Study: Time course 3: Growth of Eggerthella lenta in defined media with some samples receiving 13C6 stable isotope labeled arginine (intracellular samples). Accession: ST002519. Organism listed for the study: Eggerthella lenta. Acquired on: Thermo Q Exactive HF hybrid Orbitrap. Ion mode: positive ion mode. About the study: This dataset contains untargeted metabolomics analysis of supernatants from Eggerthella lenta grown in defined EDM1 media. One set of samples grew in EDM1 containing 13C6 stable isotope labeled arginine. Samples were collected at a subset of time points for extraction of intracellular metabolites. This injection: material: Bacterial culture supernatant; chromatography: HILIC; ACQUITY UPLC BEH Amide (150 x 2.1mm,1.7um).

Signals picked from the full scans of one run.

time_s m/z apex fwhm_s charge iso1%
315 214.1225 7.7e4 8 - -
315 331.9166 3.0e4 11 - -
316 198.1768 2.4e5 5 - -
316 214.2039 4.8e4 29 - -
317 214.0336 2.8e5 15 - -
317 74.0940 1.2e5 12 - -
317 230.2475 5.4e4 8 - -
317 181.1700 4.0e4 21 - -
317 89.0710 3.3e4 5 - -
317 146.0272 3.0e4 12 - -
317 80.0495 3.0e4 24 - -
317 112.9668 2.8e4 6 - -
317 316.7971 2.7e4 4 - -
317 196.9436 2.6e4 5 - -
317 141.9525 1.3e5 15 - -
317 148.0971 1.3e5 5 - -
317 213.2076 8.1e4 8 - -
317 111.0554 4.6e4 51 - -
317 227.2195 4.2e4 5 - -
317 87.0441 4.1e4 5 - -
317 179.0642 3.3e4 15 - -
317 182.9400 3.2e4 20 - -
317 60.0810 2.8e4 5 - -
317 193.1424 2.8e4 8 - -
318 214.0409 5.0e4 9 - -
318 195.1857 4.1e4 31 - -
318 213.9741 4.0e4 6 - -
318 437.7961 3.3e4 6 - -
319 99.0137 1.1e5 5 - -
319 214.1195 9.4e4 20 - -
319 404.8162 3.7e4 19 - -
319 215.0353 3.4e4 15 - -
319 156.1384 2.6e4 9 - -
319 78.0422 4.4e4 6 - -
319 144.1133 3.6e4 6 - -
319 182.9684 2.7e4 4 - -
320 214.0506 7.6e4 14 - -
320 214.1317 7.0e4 3 - -
320 208.1698 4.5e4 38 - -
320 195.9936 4.1e4 15 - -
320 154.1341 3.3e4 10 - -
320 200.1849 3.0e4 4 - -
320 60.0576 1.3e5 7 - -
321 83.0604 1.2e5 38 - -
321 182.9940 9.8e4 8 - -
321 126.0551 2.8e4 10 - -
321 125.0059 2.7e4 11 - -
321 420.3185 2.7e4 7 - -
321 143.9592 3.0e5 16 - -
321 214.0637 1.2e5 20 - -
321 198.1953 8.9e4 15 - -
321 343.2119 4.4e4 6 - -
321 151.0966 3.9e4 24 - -
321 140.9666 3.6e4 23 - -
321 215.1505 3.3e4 6 - -
321 394.3523 3.0e4 6 - -
321 206.0667 3.0e4 4 - -
322 214.0672 2.5e5 12 - -
322 214.1504 1.9e5 6 - -
322 182.9950 9.7e4 4 - -
322 196.1867 6.4e4 6 - -
322 198.1598 6.2e4 28 - -
322 93.0404 3.9e4 16 - -
322 210.1847 3.5e4 7 - -
322 146.0965 3.0e4 13 - -
322 184.1813 2.9e4 13 - -
323 584.3568 6.2e4 15 - -
323 214.1394 5.2e4 10 - -
323 505.7497 3.3e4 20 - -
323 110.5218 6.6e4 7 - -
323 224.9884 5.3e4 26 - -
323 88.0506 4.8e4 3 - -
323 202.1802 4.7e4 6 - -
323 363.7895 3.6e4 13 - -
323 91.0417 3.0e4 8 - -
323 160.1162 2.9e4 13 - -
323 146.0601 2.8e4 4 - -
323 168.9198 2.8e4 12 - -
323 338.3418 2.7e4 6 - -
323 73.0890 2.6e4 13 - -
323 118.9675 2.6e4 22 - -
324 131.1180 2.7e5 95 - -
324 198.1768 2.7e5 13 - -
324 117.1023 1.1e5 43 - -
324 99.0137 8.9e4 7 - -
324 313.1434 6.4e4 15 - -
324 214.2106 6.3e4 6 - -
324 219.0480 5.9e4 35 - -
324 209.0922 5.1e4 65 - -
324 246.2427 4.3e4 4 - -
324 562.8457 4.1e4 5 - -
324 73.0842 3.8e4 27 - -
324 196.9432 3.4e4 7 - -
324 196.1442 3.3e4 8 - -
324 100.0775 3.2e4 5 - -
324 536.1656 3.2e4 10 - -
324 95.0605 3.2e4 4 - -
324 157.0973 3.1e4 23 - -
324 174.1129 3.1e4 8 - -
324 213.2130 1.4e5 11 - -
